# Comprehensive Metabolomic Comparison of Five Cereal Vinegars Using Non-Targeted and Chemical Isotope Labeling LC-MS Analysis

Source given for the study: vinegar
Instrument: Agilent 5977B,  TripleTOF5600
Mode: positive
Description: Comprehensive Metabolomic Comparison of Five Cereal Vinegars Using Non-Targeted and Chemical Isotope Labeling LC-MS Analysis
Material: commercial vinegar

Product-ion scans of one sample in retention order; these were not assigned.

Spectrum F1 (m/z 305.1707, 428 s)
[{56.0550, 18}|{57.0371, 10}|{74.0619, 100}|{84.0430, 10}|{86.0978, 43}|{130.0251, 12}|{132.1010, 36}|{146.0821, 61}|{156.0631, 10}|{173.0317, 8}|{174.0771, 20}|{188.0706, 11}|{241.0895, 14}|{287.1485, 8}]

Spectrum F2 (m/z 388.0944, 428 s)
[{73.0502, 18}|{139.9785, 20}|{181.0089, 27}|{208.9967, 30}|{227.0118, 23}|{250.9612, 31}|{255.0036, 26}|{267.0029, 100}|{279.0439, 17}|{296.0451, 19}|{297.0573, 35}|{328.0693, 19}|{355.0740, 72}|{371.1089, 36}]

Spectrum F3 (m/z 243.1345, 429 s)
[{56.0535, 15}|{84.0462, 100}|{86.0980, 63}|{129.0659, 5}|{132.1024, 25}|{197.1292, 23}]

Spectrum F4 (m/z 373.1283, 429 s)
[{73.0478, 15}|{121.9905, 18}|{170.0478, 11}|{252.9656, 15}|{253.0839, 38}|{263.0686, 97}|{266.9954, 10}|{267.9942, 14}|{268.9963, 41}|{281.0771, 73}|{295.0638, 14}|{295.0797, 10}|{355.1139, 100}|{357.0605, 21}]

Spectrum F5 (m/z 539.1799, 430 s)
[{251.0475, 10}|{279.0442, 8}|{297.0523, 36}|{503.1598, 100}|{521.1664, 8}|{521.1843, 4}]

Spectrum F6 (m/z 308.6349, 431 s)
[{84.0459, 48}|{86.0984, 30}|{121.9917, 33}|{132.1035, 20}|{197.1244, 21}|{197.1378, 16}|{205.0417, 14}|{235.0703, 15}|{253.0913, 22}|{262.0915, 12}|{263.0666, 100}|{264.0852, 32}|{281.0955, 12}|{295.0536, 13}]

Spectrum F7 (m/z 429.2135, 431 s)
[{132.0995, 23}|{155.0839, 23}|{197.1296, 82}|{211.0947, 24}|{243.1288, 86}|{247.0882, 28}|{261.1021, 100}|{263.0747, 65}|{278.1057, 55}|{281.0825, 47}|{295.0641, 24}|{345.1204, 24}|{355.1087, 60}|{355.1273, 33}]

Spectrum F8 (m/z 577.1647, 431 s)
[{174.0780, 9}|{243.1344, 6}|{287.0974, 9}|{297.0391, 14}|{297.0568, 17}|{335.0436, 13}|{503.1588, 100}|{503.1841, 6}|{505.1570, 51}|{521.1533, 19}|{539.1677, 13}]

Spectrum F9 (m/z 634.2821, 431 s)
[{136.0783, 28}|{173.0893, 32}|{197.1325, 38}|{243.1364, 82}|{297.0460, 100}|{298.0709, 29}|{374.0231, 46}|{392.1671, 73}|{433.1069, 57}|{433.1277, 40}|{476.1510, 35}|{502.1602, 38}|{504.1677, 86}|{616.2044, 34}]

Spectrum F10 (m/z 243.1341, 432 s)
[{56.0530, 15}|{84.0464, 100}|{86.0983, 53}|{132.1025, 25}|{197.1293, 25}]

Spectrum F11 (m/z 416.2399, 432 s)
[{84.0442, 26}|{86.0985, 41}|{128.1060, 43}|{132.0995, 34}|{141.0627, 5}|{152.1089, 5}|{156.1016, 23}|{174.1122, 30}|{174.1237, 5}|{197.1315, 49}|{243.1345, 100}|{257.1675, 14}|{319.1312, 9}]

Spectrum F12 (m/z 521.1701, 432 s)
[{149.0248, 35}|{197.1250, 9}|{205.0783, 13}|{251.0586, 23}|{279.0368, 26}|{279.0910, 15}|{279.1665, 7}|{297.0506, 38}|{503.1353, 25}|{503.1543, 100}]

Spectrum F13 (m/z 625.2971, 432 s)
[{197.1253, 24}|{243.1326, 49}|{253.0882, 6}|{263.0759, 13}|{281.0830, 9}|{295.0616, 5}|{394.1691, 6}|{404.1605, 4}|{487.1808, 100}|{504.2203, 12}|{505.1913, 74}|{511.2261, 7}|{523.2093, 70}|{529.2184, 5}]

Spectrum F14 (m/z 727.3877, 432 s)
[{132.1018, 7}|{197.1300, 23}|{225.1226, 8}|{243.1336, 100}|{485.2569, 56}]

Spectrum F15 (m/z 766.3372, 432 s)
[{264.0844, 12}|{403.1527, 7}|{487.1700, 19}|{487.2028, 18}|{488.1776, 44}|{488.2004, 60}|{505.1977, 41}|{505.2184, 13}|{506.1730, 7}|{506.2053, 82}|{523.2021, 58}|{524.1680, 19}|{524.2148, 100}|{766.3452, 42}]

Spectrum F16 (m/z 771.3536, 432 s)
[{269.0854, 22}|{287.0970, 100}|{473.1992, 25}|{491.2065, 21}|{491.2239, 6}|{491.2379, 5}|{493.1920, 10}|{511.2086, 35}|{511.2375, 6}|{529.2217, 92}]

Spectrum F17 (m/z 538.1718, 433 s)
[{221.1010, 8}|{243.1357, 8}|{281.0532, 29}|{283.0525, 21}|{294.0824, 13}|{296.0572, 11}|{296.1179, 9}|{328.9636, 13}|{405.1237, 25}|{433.1227, 100}|{476.1891, 8}|{502.1563, 23}|{505.1034, 26}|{520.1531, 21}]

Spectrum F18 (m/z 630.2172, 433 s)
[{227.0019, 12}|{227.0159, 27}|{243.1240, 18}|{252.0547, 25}|{297.0524, 44}|{310.0596, 20}|{310.0744, 14}|{314.0554, 91}|{328.0723, 100}|{340.0794, 36}|{370.0860, 40}|{388.0942, 96}|{433.1248, 38}|{502.1579, 23}]

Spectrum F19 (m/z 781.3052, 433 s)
[{297.0504, 27}|{434.1228, 5}|{476.1788, 5}|{477.1724, 6}|{501.5661, 7}|{503.1555, 100}|{521.1592, 38}|{521.1856, 14}|{539.1799, 30}]

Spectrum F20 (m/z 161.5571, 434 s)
[{56.9432, 4}|{56.9681, 100}|{65.9676, 19}|{66.9831, 24}|{72.9387, 10}|{74.9367, 5}|{83.9756, 34}|{84.0509, 34}|{98.9616, 23}|{105.0016, 6}|{121.9908, 16}|{140.0343, 14}|{153.0221, 21}]

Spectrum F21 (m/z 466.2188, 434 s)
[{156.0797, 50}|{183.0892, 6}|{184.0768, 54}|{197.1291, 12}|{281.0925, 7}|{356.1266, 100}]

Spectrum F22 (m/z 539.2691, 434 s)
[{226.1073, 5}|{251.0468, 8}|{279.0435, 6}|{297.0542, 37}|{297.1423, 100}|{503.1541, 79}|{521.1630, 13}]

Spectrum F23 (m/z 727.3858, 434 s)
[{132.1003, 8}|{197.1271, 25}|{225.1188, 4}|{243.1328, 100}|{485.2592, 49}]

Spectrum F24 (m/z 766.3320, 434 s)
[{264.0749, 9}|{402.1429, 6}|{487.1639, 10}|{487.2011, 35}|{488.1884, 86}|{505.1806, 12}|{506.1982, 85}|{523.1882, 9}|{523.2083, 21}|{524.2156, 100}|{766.3395, 19}]

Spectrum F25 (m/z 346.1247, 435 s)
[{84.0817, 42}|{86.0982, 100}|{187.1033, 84}|{264.0638, 100}|{282.0910, 52}]

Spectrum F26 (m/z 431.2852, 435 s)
[{72.0864, 29}|{84.0836, 9}|{86.0981, 69}|{129.1059, 19}|{130.0849, 39}|{147.1246, 12}|{158.1212, 61}|{186.1124, 49}|{219.1392, 14}|{246.1799, 83}|{261.1427, 12}|{347.0664, 18}|{355.1279, 100}]

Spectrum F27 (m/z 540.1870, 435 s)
[{120.0816, 14}|{237.0872, 13}|{251.0441, 11}|{279.0357, 6}|{297.0330, 6}|{297.0541, 15}|{297.1440, 100}|{298.0238, 6}|{298.0457, 17}|{298.0679, 8}|{298.1444, 97}|{486.1634, 8}|{504.1634, 98}|{522.1857, 10}]

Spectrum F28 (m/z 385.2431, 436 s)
[{55.0599, 72}|{73.0653, 48}|{75.0423, 29}|{75.0492, 19}|{86.0987, 14}|{131.0661, 9}|{131.0750, 26}|{139.9794, 18}|{147.0962, 23}|{147.1062, 86}|{149.0792, 59}|{252.0546, 12}|{281.0856, 100}|{298.0615, 26}]

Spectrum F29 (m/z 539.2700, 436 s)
[{226.1032, 10}|{279.0439, 7}|{297.0440, 5}|{297.0591, 19}|{297.1059, 4}|{297.1430, 100}|{393.1002, 4}|{503.1569, 54}]

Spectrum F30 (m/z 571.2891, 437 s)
[{226.1046, 13}|{297.1412, 100}|{553.1578, 15}|{553.2051, 33}]

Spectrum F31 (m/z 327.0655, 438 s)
[{77.0410, 17}|{80.9783, 31}|{98.9841, 100}|{151.0601, 31}|{152.0641, 34}|{153.0735, 24}|{174.9925, 18}|{177.0137, 28}|{215.0305, 41}|{228.9836, 13}|{229.1012, 13}|{253.0757, 51}|{263.0771, 36}|{299.0868, 14}]

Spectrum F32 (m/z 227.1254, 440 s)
[{127.0516, 19}|{128.0461, 4}|{153.0580, 12}|{154.0640, 42}|{179.0678, 12}|{181.0759, 100}|{209.0114, 8}|{209.0658, 18}]

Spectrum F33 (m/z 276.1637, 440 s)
[{58.0674, 4}|{69.0726, 16}|{70.0741, 20}|{86.0997, 88}|{87.1025, 53}|{91.0591, 6}|{103.0505, 12}|{130.8963, 17}|{144.8641, 11}|{148.9077, 14}|{158.1191, 100}|{159.1115, 17}|{159.1214, 72}]

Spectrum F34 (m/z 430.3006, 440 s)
[{73.0657, 16}|{73.0744, 8}|{75.0461, 5}|{129.0926, 17}|{147.0994, 100}|{203.1223, 8}|{221.1469, 18}|{262.0915, 5}|{262.1234, 5}|{385.2364, 6}]

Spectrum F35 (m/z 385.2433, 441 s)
[{55.0529, 4}|{57.0363, 49}|{73.0665, 100}|{75.0468, 5}|{131.0668, 19}|{147.0970, 51}|{147.1026, 10}|{147.1092, 20}|{149.0780, 7}|{173.0796, 15}|{293.0646, 10}]

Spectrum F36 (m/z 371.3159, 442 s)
[{73.0485, 38}|{111.0440, 5}|{129.0553, 7}|{133.0153, 5}|{147.0624, 5}|{222.9321, 13}|{248.9909, 15}|{250.9690, 49}|{265.0229, 16}|{266.9990, 100}|{281.0520, 19}|{355.0700, 29}]

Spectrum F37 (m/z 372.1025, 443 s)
[{73.0485, 33}|{74.0511, 19}|{178.9568, 12}|{223.9345, 10}|{249.9861, 28}|{250.9677, 31}|{251.9698, 32}|{266.0164, 19}|{266.9968, 41}|{267.9998, 100}|{281.0464, 20}|{282.0425, 15}|{356.0648, 47}|{356.0812, 14}]

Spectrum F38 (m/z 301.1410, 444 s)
[{140.0457, 13}|{167.0624, 16}|{182.0930, 15}|{193.0719, 17}|{195.0887, 11}|{205.0722, 39}|{207.0778, 16}|{211.0671, 8}|{211.0833, 42}|{211.0985, 14}|{239.0872, 47}|{250.9814, 9}|{283.1083, 48}|{301.1414, 100}]

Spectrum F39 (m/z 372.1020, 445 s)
[{73.0494, 27}|{74.0493, 15}|{223.9331, 11}|{249.9908, 17}|{250.9677, 29}|{251.9639, 30}|{265.0172, 9}|{266.0219, 34}|{266.9935, 9}|{267.0059, 29}|{268.0015, 100}|{281.0428, 11}|{282.0440, 13}|{356.0729, 46}]

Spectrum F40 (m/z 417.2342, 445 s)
[{86.0962, 100}|{143.1155, 90}|{171.1245, 9}|{231.1705, 29}|{247.1222, 49}|{284.1879, 32}|{304.1555, 30}]

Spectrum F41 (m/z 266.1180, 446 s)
[{56.9678, 9}|{71.9533, 10}|{191.0628, 16}|{191.9573, 5}|{204.0860, 17}|{216.0807, 29}|{217.0826, 41}|{217.1002, 9}|{233.0784, 33}|{234.0766, 18}|{234.0946, 100}|{246.1044, 25}]

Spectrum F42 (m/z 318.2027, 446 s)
[{55.0573, 14}|{60.0482, 17}|{72.0834, 66}|{86.0977, 11}|{128.1085, 8}|{132.1025, 38}|{136.1184, 6}|{159.1192, 14}|{173.1262, 42}|{187.1065, 39}|{201.1178, 22}|{219.1344, 100}|{254.1481, 6}]

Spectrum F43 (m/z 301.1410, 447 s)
[{70.0681, 6}|{140.0444, 7}|{167.0665, 32}|{169.0778, 14}|{206.0858, 8}|{208.1005, 8}|{211.0888, 24}|{219.0889, 8}|{236.1047, 4}|{239.1002, 13}|{283.1094, 100}]

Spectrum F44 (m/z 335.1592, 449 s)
[{84.0498, 17}|{120.0806, 41}|{121.0328, 4}|{121.0822, 37}|{130.0638, 4}|{144.0769, 78}|{149.0263, 14}|{156.0675, 18}|{174.0745, 100}|{232.1137, 23}|{317.1378, 20}|{317.1457, 30}|{335.1570, 68}]

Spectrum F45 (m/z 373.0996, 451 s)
[{73.0489, 55}|{74.0465, 18}|{248.9860, 16}|{250.9713, 12}|{250.9903, 27}|{252.9645, 67}|{254.9555, 10}|{260.9584, 10}|{266.9986, 51}|{267.0203, 23}|{269.0006, 100}|{270.9883, 10}|{283.0497, 40}|{357.0701, 55}]

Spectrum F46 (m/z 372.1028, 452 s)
[{73.0497, 29}|{74.0489, 18}|{86.0994, 12}|{248.9897, 13}|{249.9879, 13}|{250.9754, 26}|{251.9632, 28}|{266.9882, 21}|{267.0000, 27}|{268.0018, 100}|{282.0438, 14}|{282.0627, 13}|{356.0318, 14}|{356.0790, 56}]

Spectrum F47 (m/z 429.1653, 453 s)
[{72.0867, 12}|{211.0820, 38}|{219.0971, 9}|{247.0904, 9}|{261.0855, 9}|{261.1020, 60}|{277.0950, 10}|{278.0950, 10}|{278.1051, 29}|{302.1194, 10}|{393.1384, 100}|{411.1442, 18}|{429.1645, 30}]

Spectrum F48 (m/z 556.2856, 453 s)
[{165.0945, 14}|{198.1151, 20}|{230.1375, 43}|{263.1713, 26}|{291.1649, 12}|{293.1748, 42}|{303.1720, 25}|{329.2100, 19}|{472.2349, 100}|{472.2496, 23}|{502.2285, 24}|{502.2633, 56}|{538.2844, 25}|{556.2919, 38}]

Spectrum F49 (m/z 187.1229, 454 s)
[{55.9379, 100}|{56.9448, 87}|{71.9294, 27}|{72.9384, 98}|{77.0361, 9}|{91.0538, 20}|{96.9587, 11}|{97.9707, 42}|{98.9729, 11}|{100.9316, 62}|{117.9346, 23}|{128.9524, 6}|{144.0767, 48}|{145.9303, 13}]

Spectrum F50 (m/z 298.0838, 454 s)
[{73.0489, 19}|{151.0320, 13}|{176.9798, 14}|{190.9974, 34}|{191.9953, 38}|{206.0215, 35}|{207.0319, 12}|{208.0255, 31}|{236.9401, 12}|{248.9952, 21}|{249.9907, 92}|{266.0153, 18}|{266.0240, 20}|{282.0491, 100}]

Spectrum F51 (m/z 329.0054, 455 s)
[{70.0670, 86}|{71.0704, 20}|{86.0934, 6}|{98.9850, 26}|{169.1344, 10}|{170.1360, 12}|{183.1544, 5}|{184.1462, 15}|{196.0706, 7}|{197.1233, 7}|{211.1409, 8}|{212.1459, 19}|{215.1377, 70}|{216.1411, 100}]

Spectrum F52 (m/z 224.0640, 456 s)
[{56.9676, 5}|{73.0489, 10}|{118.0756, 6}|{119.0029, 10}|{160.9583, 9}|{163.9646, 7}|{176.9845, 13}|{190.0177, 8}|{192.0026, 89}|{207.0218, 6}|{207.0340, 13}|{208.0116, 12}|{208.0336, 100}|{210.0083, 11}]

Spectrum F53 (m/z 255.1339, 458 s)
[{56.0531, 15}|{70.0668, 100}|{81.0332, 9}|{84.0464, 94}|{144.1006, 73}|{181.0976, 40}|{209.0915, 31}]

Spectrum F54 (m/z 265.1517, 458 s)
[{68.9675, 74}|{98.9722, 44}|{98.9832, 67}|{110.9751, 94}|{124.9889, 100}]

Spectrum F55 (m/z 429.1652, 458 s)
[{167.0597, 17}|{169.0814, 25}|{203.1033, 19}|{211.0867, 57}|{218.0842, 35}|{219.0857, 23}|{233.1124, 26}|{247.0887, 25}|{261.0880, 30}|{261.1019, 27}|{277.0999, 17}|{278.1084, 59}|{345.1252, 82}|{429.1685, 100}]

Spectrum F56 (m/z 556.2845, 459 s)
[{164.1105, 25}|{180.1045, 19}|{212.1267, 24}|{230.1407, 40}|{263.1727, 100}|{293.1938, 24}|{303.1655, 20}|{321.1841, 45}|{472.2342, 73}|{472.2578, 91}|{484.2457, 55}|{502.2304, 38}|{502.2486, 19}|{538.2496, 20}]

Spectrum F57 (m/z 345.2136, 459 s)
[{70.0720, 5}|{84.0442, 11}|{86.0939, 11}|{86.0997, 46}|{158.0605, 31}|{158.0897, 23}|{168.0684, 100}|{175.1071, 12}|{186.0720, 63}|{255.1202, 10}|{271.1134, 97}|{281.1396, 31}|{299.0952, 75}|{327.1494, 33}]

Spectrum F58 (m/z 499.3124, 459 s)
[{86.0969, 46}|{144.1015, 11}|{199.1788, 5}|{245.1851, 100}]

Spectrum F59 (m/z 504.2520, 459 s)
[{86.0939, 12}|{164.1054, 22}|{193.1365, 18}|{197.1297, 48}|{221.1230, 71}|{239.1390, 100}|{239.1452, 13}|{286.1387, 22}|{305.1579, 34}|{342.1915, 48}|{359.1770, 82}|{387.1651, 13}|{387.1840, 25}|{399.2234, 26}]

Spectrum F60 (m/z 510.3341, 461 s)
[{70.0668, 4}|{213.1283, 14}|{245.1809, 24}|{255.1460, 8}|{256.1230, 17}|{265.1508, 100}|{266.1497, 42}|{379.1957, 30}|{394.1964, 16}]
